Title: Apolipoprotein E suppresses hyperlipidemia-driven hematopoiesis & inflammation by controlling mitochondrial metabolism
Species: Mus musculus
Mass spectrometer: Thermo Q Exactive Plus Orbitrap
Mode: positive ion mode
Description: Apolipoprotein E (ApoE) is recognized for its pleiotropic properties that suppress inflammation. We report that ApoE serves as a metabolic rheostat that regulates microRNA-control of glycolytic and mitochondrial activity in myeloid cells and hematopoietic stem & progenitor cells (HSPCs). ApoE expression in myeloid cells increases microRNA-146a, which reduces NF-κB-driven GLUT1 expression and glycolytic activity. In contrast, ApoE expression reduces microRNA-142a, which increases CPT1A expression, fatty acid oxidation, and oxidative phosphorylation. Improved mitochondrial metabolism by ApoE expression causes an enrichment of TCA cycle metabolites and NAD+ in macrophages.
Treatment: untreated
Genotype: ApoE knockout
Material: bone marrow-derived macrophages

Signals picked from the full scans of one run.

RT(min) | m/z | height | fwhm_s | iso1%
3.89 | 698.137 | 3.7e5 | 7 | -
3.89 | 631.621 | 3.6e5 | 7 | -
3.89 | 693.935 | 3.6e5 | 8 | -
3.89 | 695.213 | 3.5e5 | 10 | 188
3.89 | 645.608 | 3.5e5 | 7 | -
3.89 | 691.934 | 3.4e5 | 7 | -
3.89 | 626.841 | 3.4e5 | 8 | 81
3.89 | 698.339 | 3.4e5 | 7 | -
3.89 | 636.625 | 3.4e5 | 10 | -
3.89 | 627.898 | 3.4e5 | 7 | -
3.89 | 715.116 | 3.4e5 | 8 | -
3.89 | 697.688 | 3.4e5 | 5 | -
3.89 | 690.880 | 3.3e5 | 7 | -
3.89 | 646.296 | 3.2e5 | 8 | -
3.89 | 703.573 | 3.2e5 | 5 | -
3.89 | 671.313 | 3.2e5 | 8 | -
3.89 | 709.999 | 3.1e5 | 7 | -
3.89 | 714.893 | 3.0e5 | 8 | 90
3.89 | 288.217 | 2.9e5 | 15 | -
3.89 | 274.201 | 2.9e5 | 12 | -
3.89 | 675.925 | 2.9e5 | 8 | -
3.89 | 695.769 | 2.8e5 | 8 | -
3.89 | 663.320 | 2.8e5 | 7 | -
3.89 | 689.532 | 2.7e5 | 13 | -
3.89 | 669.922 | 2.7e5 | 7 | -
3.89 | 698.439 | 2.7e5 | 7 | -
3.89 | 689.132 | 2.7e5 | 5 | 104
3.89 | 708.444 | 2.6e5 | 10 | -
3.89 | 698.038 | 2.5e5 | 10 | -
3.89 | 623.295 | 2.5e5 | 8 | -
3.89 | 705.556 | 2.5e5 | 17 | -
3.89 | 707.045 | 2.5e5 | 7 | -
3.89 | 671.425 | 2.5e5 | 10 | -
3.89 | 730.575 | 2.5e5 | 15 | -
3.89 | 651.078 | 2.4e5 | 7 | -
3.89 | 700.775 | 2.4e5 | 7 | -
3.89 | 661.640 | 2.4e5 | 8 | -
3.89 | 709.889 | 2.4e5 | 8 | -
3.89 | 686.098 | 2.4e5 | 8 | 124
3.89 | 644.407 | 2.2e5 | 8 | -
3.89 | 670.047 | 2.2e5 | 7 | -
3.89 | 715.338 | 2.2e5 | 5 | -
3.89 | 636.302 | 2.2e5 | 10 | -
3.89 | 622.060 | 2.2e5 | 7 | -
3.89 | 645.708 | 2.2e5 | 8 | -
3.89 | 724.955 | 2.1e5 | 8 | -
3.89 | 714.072 | 2.1e5 | 8 | -
3.89 | 730.458 | 2.1e5 | 8 | -
3.89 | 659.042 | 2.1e5 | 7 | -
3.89 | 664.328 | 2.1e5 | 10 | -
3.89 | 729.789 | 2.0e5 | 7 | -
3.89 | 670.173 | 2.0e5 | 7 | -
3.89 | 680.801 | 1.9e5 | 8 | -
3.89 | 681.429 | 1.9e5 | 7 | -
3.89 | 693.533 | 1.8e5 | 8 | -
3.89 | 669.796 | 1.7e5 | 10 | -
3.89 | 689.733 | 1.7e5 | 7 | -
3.89 | 720.343 | 1.7e5 | 10 | -
3.89 | 648.410 | 1.6e5 | 10 | -
3.89 | 710.556 | 1.6e5 | 8 | -
3.92 | 352.132 | 8.6e5 | 7 | -
3.92 | 160.043 | 7.4e5 | 8 | -
3.92 | 522.356 | 7.2e5 | 7 | -
3.92 | 482.361 | 5.3e5 | 7 | -
3.92 | 502.293 | 5.3e5 | 7 | -
3.92 | 482.324 | 4.9e5 | 7 | -
3.92 | 656.080 | 4.7e5 | 8 | 189
3.92 | 544.340 | 3.5e5 | 7 | -
3.92 | 692.185 | 3.2e5 | 7 | -
3.92 | 631.999 | 3.1e5 | 8 | -
3.92 | 651.746 | 2.6e5 | 7 | -
3.92 | 660.325 | 2.4e5 | 7 | -
3.92 | 497.236 | 2.3e5 | 7 | -
3.92 | 627.064 | 2.1e5 | 8 | -
3.92 | 686.682 | 2.0e5 | 10 | -
3.92 | 681.205 | 2.0e5 | 7 | -
3.92 | 640.405 | 1.8e5 | 12 | -
3.92 | 623.395 | 1.7e5 | 10 | -
3.92 | 720.118 | 1.7e5 | 10 | -
3.92 | 644.224 | 1.6e5 | 12 | -
3.92 | 658.214 | 1.3e5 | 8 | -
3.92 | 409.183 | 1.2e5 | 10 | -
3.92 | 750.469 | 1.2e5 | 12 | -
3.92 | 675.675 | 1.1e5 | 10 | -
3.94 | 453.210 | 2.2e5 | 7 | -
3.94 | 627.797 | 2.2e5 | 10 | -
3.94 | 526.314 | 1.8e5 | 8 | -
4.03 | 136.940 | 1.9e5 | 12 | -
4.06 | 120.966 | 1.9e5 | 14 | -
4.06 | 222.005 | 1.1e5 | 15 | -
4.09 | 224.088 | 8.4e4 | 26 | -
4.12 | 225.072 | 9.0e4 | 27 | -
4.12 | 146.019 | 7.7e4 | 14 | -
4.14 | 199.039 | 1.4e5 | 25 | -
4.14 | 200.023 | 1.4e5 | 31 | -
4.14 | 365.156 | 9.9e4 | 12 | -
4.14 | 217.114 | 7.4e4 | 24 | -
4.17 | 253.175 | 9.4e5 | 19 | -
4.17 | 261.131 | 6.9e5 | 22 | -
4.17 | 277.104 | 3.3e5 | 22 | -
4.17 | 209.138 | 3.0e5 | 19 | -
4.17 | 231.120 | 2.5e5 | 14 | -
4.17 | 183.061 | 2.2e5 | 22 | -
4.17 | 305.157 | 2.1e5 | 24 | -
4.17 | 241.049 | 2.1e5 | 29 | -
4.17 | 321.130 | 1.5e5 | 22 | -
4.17 | 265.141 | 9.3e4 | 69 | -
4.17 | 343.259 | 8.8e4 | 19 | -
4.17 | 409.183 | 6.7e4 | 22 | -
4.20 | 60.045 | 5.4e5 | 115 | -
4.20 | 240.180 | 5.3e5 | 27 | -
4.20 | 226.165 | 4.1e5 | 26 | -
4.20 | 393.285 | 3.0e5 | 39 | -
4.20 | 253.191 | 2.8e5 | 29 | -
4.20 | 267.099 | 2.4e5 | 51 | -
4.20 | 182.081 | 2.4e5 | 20 | -
4.20 | 520.332 | 2.3e5 | 26 | -
4.20 | 301.212 | 2.0e5 | 48 | -
4.20 | 281.106 | 1.9e5 | 27 | -
4.20 | 315.227 | 1.9e5 | 24 | -
4.20 | 251.125 | 1.8e5 | 91 | -
4.20 | 285.228 | 1.8e5 | 22 | -
4.20 | 150.055 | 1.5e5 | 15 | -
4.20 | 564.358 | 1.4e5 | 26 | -
4.20 | 211.133 | 1.2e5 | 34 | -
4.20 | 182.190 | 1.2e5 | 22 | -
4.20 | 262.201 | 1.1e5 | 26 | -
4.20 | 281.115 | 1.1e5 | 64 | -
4.20 | 146.060 | 1.0e5 | 20 | -
4.20 | 131.081 | 9.8e4 | 50 | -
4.20 | 249.134 | 9.7e4 | 46 | -
4.20 | 288.253 | 9.3e4 | 17 | -
4.20 | 198.052 | 8.9e4 | 26 | -
4.20 | 268.211 | 8.9e4 | 26 | -
4.20 | 217.094 | 8.7e4 | 24 | -
4.20 | 193.143 | 8.4e4 | 29 | -
4.20 | 187.126 | 8.4e4 | 105 | -
4.23 | 388.253 | 8.3e5 | 24 | 20
4.23 | 432.280 | 5.9e5 | 24 | 21
4.23 | 184.003 | 5.2e5 | 32 | -
4.23 | 206.138 | 4.8e5 | 26 | -
4.23 | 224.185 | 4.8e5 | 115 | -
4.23 | 476.306 | 4.1e5 | 24 | 25
4.23 | 251.185 | 3.8e5 | 29 | -
4.23 | 246.170 | 3.4e5 | 38 | -
4.23 | 195.113 | 3.3e5 | 26 | -
4.23 | 302.243 | 3.2e5 | 45 | 23
4.23 | 67.042 | 2.7e5 | 113 | -
4.23 | 173.128 | 2.4e5 | 105 | -
4.23 | 209.052 | 2.4e5 | 39 | -
4.23 | 146.165 | 1.8e5 | 29 | -
4.23 | 250.165 | 1.8e5 | 26 | -
4.23 | 138.091 | 1.8e5 | 20 | -
4.23 | 329.206 | 1.7e5 | 24 | -
4.23 | 195.135 | 1.4e5 | 22 | -
4.23 | 283.094 | 1.4e5 | 77 | -
4.23 | 288.228 | 1.3e5 | 22 | -
4.23 | 299.100 | 1.3e5 | 22 | -
4.23 | 272.185 | 1.3e5 | 36 | -
4.23 | 274.165 | 1.3e5 | 43 | -
4.23 | 313.212 | 1.2e5 | 33 | -
4.23 | 273.168 | 1.0e5 | 26 | -
4.23 | 295.130 | 9.5e4 | 43 | -
4.23 | 316.211 | 9.2e4 | 48 | -
4.23 | 290.159 | 8.7e4 | 31 | -
4.23 | 608.384 | 8.2e4 | 19 | -
4.23 | 304.175 | 7.8e4 | 55 | -
4.23 | 327.200 | 7.4e4 | 19 | -
4.23 | 297.101 | 7.2e4 | 22 | -
4.23 | 243.002 | 7.2e4 | 36 | -
4.23 | 195.107 | 7.2e4 | 17 | -
4.23 | 276.180 | 6.7e4 | 36 | -
4.23 | 304.061 | 6.5e4 | 43 | -
4.26 | 287.196 | 4.4e5 | 45 | -
4.26 | 195.130 | 2.8e5 | 24 | -
4.26 | 274.201 | 2.1e5 | 46 | -
4.26 | 125.071 | 1.8e5 | 34 | -
4.26 | 117.113 | 1.6e5 | 34 | -
4.26 | 195.137 | 9.2e4 | 27 | -
4.26 | 293.115 | 7.3e4 | 38 | -
4.26 | 284.954 | 7.3e4 | 24 | -
4.26 | 331.186 | 6.6e4 | 22 | -
4.26 | 242.864 | 6.1e4 | 33 | -
4.26 | 134.071 | 6.1e4 | 57 | -
4.26 | 134.089 | 5.6e4 | 27 | -
4.28 | 177.112 | 3.8e5 | 26 | -
4.28 | 282.146 | 6.7e4 | 38 | -
4.31 | 195.115 | 3.3e5 | 20 | -
4.31 | 283.175 | 3.0e5 | 26 | -
4.31 | 170.129 | 2.3e5 | 55 | -
4.31 | 315.191 | 1.9e5 | 48 | 26
4.31 | 72.081 | 1.6e5 | 115 | -
4.31 | 113.107 | 1.3e5 | 43 | -
4.31 | 168.025 | 1.2e5 | 36 | -
4.31 | 243.159 | 1.2e5 | 38 | -
4.31 | 102.055 | 8.6e4 | 34 | -
4.31 | 395.195 | 8.5e4 | 27 | -
4.31 | 331.222 | 8.1e4 | 41 | -
4.31 | 241.179 | 7.6e4 | 31 | -
4.31 | 125.090 | 7.2e4 | 27 | -
4.31 | 86.060 | 5.9e4 | 34 | -
4.31 | 226.890 | 5.8e4 | 40 | -
4.31 | 230.139 | 5.7e4 | 40 | -
4.31 | 300.092 | 4.8e4 | 14 | -
4.31 | 158.081 | 4.7e4 | 31 | -
4.34 | 298.096 | 9.7e5 | 32 | -
4.34 | 118.086 | 9.3e5 | 115 | 7
4.34 | 143.081 | 5.1e5 | 31 | -
4.34 | 116.071 | 4.5e5 | 117 | -
4.34 | 404.206 | 3.8e5 | 113 | 27
4.34 | 227.175 | 2.8e5 | 26 | -
4.34 | 273.181 | 2.8e5 | 48 | -
4.34 | 159.113 | 2.4e5 | 111 | -
4.34 | 199.149 | 2.4e5 | 36 | -
4.34 | 257.202 | 2.4e5 | 41 | -
4.34 | 74.060 | 2.3e5 | 118 | -
4.34 | 232.154 | 2.1e5 | 36 | -
4.34 | 201.134 | 2.0e5 | 33 | -
4.34 | 393.158 | 1.9e5 | 41 | -
4.34 | 184.181 | 1.5e5 | 46 | -
4.34 | 266.105 | 1.5e5 | 34 | -
4.34 | 116.107 | 1.5e5 | 50 | -
4.34 | 150.112 | 1.4e5 | 41 | -
4.34 | 410.821 | 1.3e5 | 34 | -
4.34 | 128.071 | 1.3e5 | 111 | -
4.34 | 226.180 | 1.3e5 | 33 | -
4.34 | 199.108 | 1.2e5 | 100 | -
4.34 | 182.138 | 1.2e5 | 27 | -
4.34 | 145.097 | 1.1e5 | 32 | -
4.34 | 324.158 | 1.1e5 | 34 | -
4.34 | 227.164 | 1.0e5 | 34 | -
4.34 | 153.100 | 7.6e4 | 24 | -
4.34 | 312.155 | 7.5e4 | 31 | -
4.34 | 290.196 | 7.3e4 | 29 | -
4.34 | 209.103 | 7.2e4 | 21 | -
4.34 | 276.144 | 7.0e4 | 38 | -
4.34 | 122.071 | 6.7e4 | 89 | -
4.34 | 288.199 | 6.5e4 | 32 | -
4.34 | 192.944 | 6.2e4 | 40 | -
4.34 | 511.772 | 6.1e4 | 38 | -
4.34 | 340.259 | 5.7e4 | 31 | -
4.34 | 96.056 | 5.6e4 | 53 | -
4.34 | 77.071 | 4.3e4 | 45 | -
4.34 | 241.143 | 4.3e4 | 27 | -
4.37 | 200.145 | 9.1e5 | 34 | 10
4.37 | 247.166 | 7.8e5 | 96 | 16
4.37 | 186.058 | 6.8e5 | 39 | 7
4.37 | 244.190 | 3.7e5 | 34 | 14
4.37 | 240.866 | 2.4e5 | 48 | -
4.37 | 104.071 | 2.4e5 | 70 | -
4.37 | 229.143 | 2.3e5 | 36 | -
4.37 | 180.109 | 2.1e5 | 39 | -
4.37 | 326.217 | 1.8e5 | 14 | -
4.37 | 445.232 | 1.7e5 | 48 | -
4.37 | 282.191 | 1.7e5 | 40 | -
4.37 | 158.154 | 1.6e5 | 52 | -
4.37 | 100.076 | 1.5e5 | 86 | -
4.37 | 230.175 | 1.5e5 | 34 | -
4.37 | 175.108 | 1.3e5 | 33 | -
4.37 | 370.243 | 1.2e5 | 14 | -
4.37 | 387.180 | 1.1e5 | 111 | -
4.37 | 69.045 | 1.1e5 | 59 | -
4.37 | 166.086 | 1.0e5 | 100 | -
4.37 | 303.191 | 9.8e4 | 43 | -
4.37 | 115.086 | 9.5e4 | 57 | -
4.37 | 217.171 | 9.0e4 | 33 | -
4.37 | 146.081 | 8.7e4 | 93 | -
4.37 | 434.312 | 8.6e4 | 46 | -
4.37 | 196.154 | 8.4e4 | 27 | -
4.37 | 123.059 | 7.6e4 | 19 | -
4.37 | 297.146 | 7.2e4 | 12 | -
4.37 | 255.159 | 7.2e4 | 38 | -
4.37 | 364.189 | 7.0e4 | 41 | -
4.37 | 158.117 | 6.2e4 | 46 | -
4.37 | 112.062 | 6.1e4 | 34 | -
4.37 | 184.060 | 5.5e4 | 19 | -
4.37 | 234.133 | 5.3e4 | 24 | -
4.37 | 375.098 | 5.2e4 | 41 | -
4.37 | 300.216 | 5.0e4 | 40 | -
4.37 | 296.135 | 4.7e4 | 24 | -
4.37 | 87.055 | 4.7e4 | 27 | -
4.37 | 257.138 | 4.5e4 | 26 | -
4.37 | 166.097 | 4.4e4 | 48 | -
4.37 | 178.122 | 4.3e4 | 36 | -
4.37 | 195.140 | 4.2e4 | 10 | -
4.40 | 124.087 | 8.8e5 | 41 | -
4.40 | 114.066 | 8.4e5 | 113 | -
4.40 | 133.086 | 8.3e5 | 31 | -
4.40 | 123.941 | 6.9e5 | 53 | -
4.40 | 89.060 | 4.7e5 | 29 | -
4.40 | 262.165 | 2.6e5 | 38 | -
4.40 | 107.967 | 2.3e5 | 50 | -
4.40 | 148.993 | 1.9e5 | 51 | -
4.40 | 136.062 | 1.8e5 | 86 | -
4.40 | 174.112 | 1.6e5 | 29 | -
4.40 | 195.110 | 1.3e5 | 29 | -
4.40 | 106.086 | 1.2e5 | 43 | -
4.40 | 164.967 | 1.1e5 | 51 | -
4.40 | 238.165 | 1.0e5 | 52 | -
4.40 | 127.086 | 9.5e4 | 53 | -
4.40 | 111.092 | 8.7e4 | 60 | -
4.40 | 60.064 | 8.2e4 | 36 | -
4.40 | 151.090 | 7.9e4 | 15 | -
4.40 | 248.149 | 7.2e4 | 31 | -
4.40 | 164.082 | 7.1e4 | 19 | -
4.40 | 162.008 | 6.6e4 | 24 | -
4.40 | 151.091 | 6.2e4 | 15 | -
4.40 | 283.130 | 5.6e4 | 29 | -
4.40 | 107.070 | 5.4e4 | 27 | -
4.40 | 299.196 | 5.4e4 | 26 | -
4.40 | 233.914 | 4.5e4 | 17 | -
4.40 | 252.188 | 4.5e4 | 8 | -
4.43 | 130.086 | 6.1e5 | 34 | 8
4.43 | 131.118 | 4.0e5 | 111 | -
4.43 | 208.918 | 2.8e5 | 48 | -
4.43 | 260.185 | 2.0e5 | 46 | -
4.43 | 253.083 | 1.7e5 | 60 | -
4.43 | 191.050 | 1.4e5 | 29 | -
4.43 | 243.134 | 1.2e5 | 108 | -
4.43 | 237.110 | 1.1e5 | 93 | -
4.43 | 288.180 | 1.1e5 | 46 | -
4.43 | 194.118 | 1.0e5 | 46 | -
4.43 | 197.117 | 9.4e4 | 33 | -
4.43 | 190.957 | 8.1e4 | 24 | -
4.43 | 422.195 | 8.1e4 | 45 | -
4.43 | 174.149 | 7.6e4 | 45 | -
4.43 | 123.050 | 7.4e4 | 26 | -
4.43 | 185.117 | 6.7e4 | 26 | -
4.43 | 225.148 | 6.6e4 | 34 | -
4.43 | 445.246 | 5.5e4 | 38 | -
4.43 | 225.189 | 5.4e4 | 83 | -
4.43 | 154.086 | 5.0e4 | 33 | -
4.43 | 142.086 | 4.8e4 | 38 | -
4.43 | 126.066 | 4.3e4 | 29 | -
4.43 | 208.133 | 4.2e4 | 12 | -
4.46 | 207.159 | 4.6e5 | 111 | -
4.46 | 224.892 | 3.8e5 | 50 | -
4.46 | 325.843 | 2.4e5 | 45 | -
4.46 | 309.869 | 2.3e5 | 46 | -
4.46 | 172.097 | 2.2e5 | 43 | -
4.46 | 215.128 | 2.1e5 | 36 | -
4.46 | 337.142 | 1.8e5 | 50 | -
4.46 | 141.913 | 1.6e5 | 51 | -
4.46 | 228.196 | 1.0e5 | 77 | -
4.46 | 88.076 | 1.0e5 | 50 | -
4.46 | 426.795 | 1.0e5 | 43 | -
4.46 | 341.817 | 8.7e4 | 46 | -
4.46 | 70.065 | 8.4e4 | 100 | -
4.46 | 151.103 | 8.3e4 | 24 | -
4.46 | 126.055 | 8.3e4 | 45 | -
4.46 | 124.052 | 7.9e4 | 24 | -
4.46 | 268.103 | 7.8e4 | 88 | -
4.46 | 201.975 | 7.7e4 | 29 | -
4.46 | 123.060 | 6.9e4 | 14 | -
4.46 | 188.957 | 6.8e4 | 26 | -
4.46 | 222.149 | 6.7e4 | 52 | -
4.46 | 245.175 | 6.6e4 | 27 | -
4.46 | 260.149 | 6.3e4 | 47 | -
4.46 | 172.133 | 6.2e4 | 36 | -
4.46 | 188.128 | 5.1e4 | 27 | -
4.46 | 99.055 | 4.8e4 | 84 | -
4.46 | 381.168 | 4.3e4 | 45 | -
4.46 | 155.106 | 4.1e4 | 59 | -
4.48 | 293.895 | 1.3e5 | 41 | -
4.48 | 394.847 | 9.5e4 | 26 | -
4.48 | 279.093 | 7.0e4 | 93 | -
4.48 | 328.905 | 5.3e4 | 15 | -
4.48 | 327.841 | 5.1e4 | 28 | -
4.48 | 275.095 | 4.0e4 | 22 | -
4.48 | 213.148 | 3.6e4 | 14 | -
4.51 | 146.980 | 5.3e5 | 43 | -
4.51 | 140.082 | 4.3e4 | 31 | -
4.54 | 102.091 | 6.7e4 | 52 | -
4.54 | 260.160 | 5.0e4 | 31 | -
4.57 | 155.070 | 8.1e4 | 36 | -
4.60 | 129.102 | 1.0e5 | 100 | -
4.60 | 245.099 | 8.0e4 | 31 | -
4.60 | 115.070 | 3.9e4 | 79 | -
4.60 | 352.160 | 3.8e4 | 10 | -
4.60 | 226.047 | 3.1e4 | 10 | -
4.60 | 211.012 | 2.9e4 | 26 | -
4.63 | 267.145 | 6.7e5 | 31 | 13
4.63 | 259.165 | 1.5e5 | 26 | -
4.63 | 201.112 | 1.3e5 | 19 | -
4.63 | 218.138 | 1.3e5 | 22 | -
4.63 | 210.052 | 1.1e5 | 48 | -
4.63 | 223.094 | 7.6e4 | 21 | -
4.63 | 194.079 | 5.8e4 | 74 | -
4.63 | 358.367 | 5.1e4 | 21 | -
4.63 | 288.087 | 4.5e4 | 24 | -
4.63 | 239.164 | 4.5e4 | 12 | -
4.63 | 200.074 | 4.0e4 | 12 | -
4.63 | 302.215 | 3.3e4 | 21 | -
4.63 | 171.113 | 3.2e4 | 21 | -
4.63 | 255.195 | 3.0e4 | 28 | -
4.66 | 74.096 | 5.2e5 | 58 | -
4.66 | 111.055 | 1.4e5 | 38 | -
4.66 | 239.068 | 1.2e5 | 22 | -
4.66 | 355.063 | 1.1e5 | 16 | -
4.66 | 100.112 | 8.5e4 | 93 | -
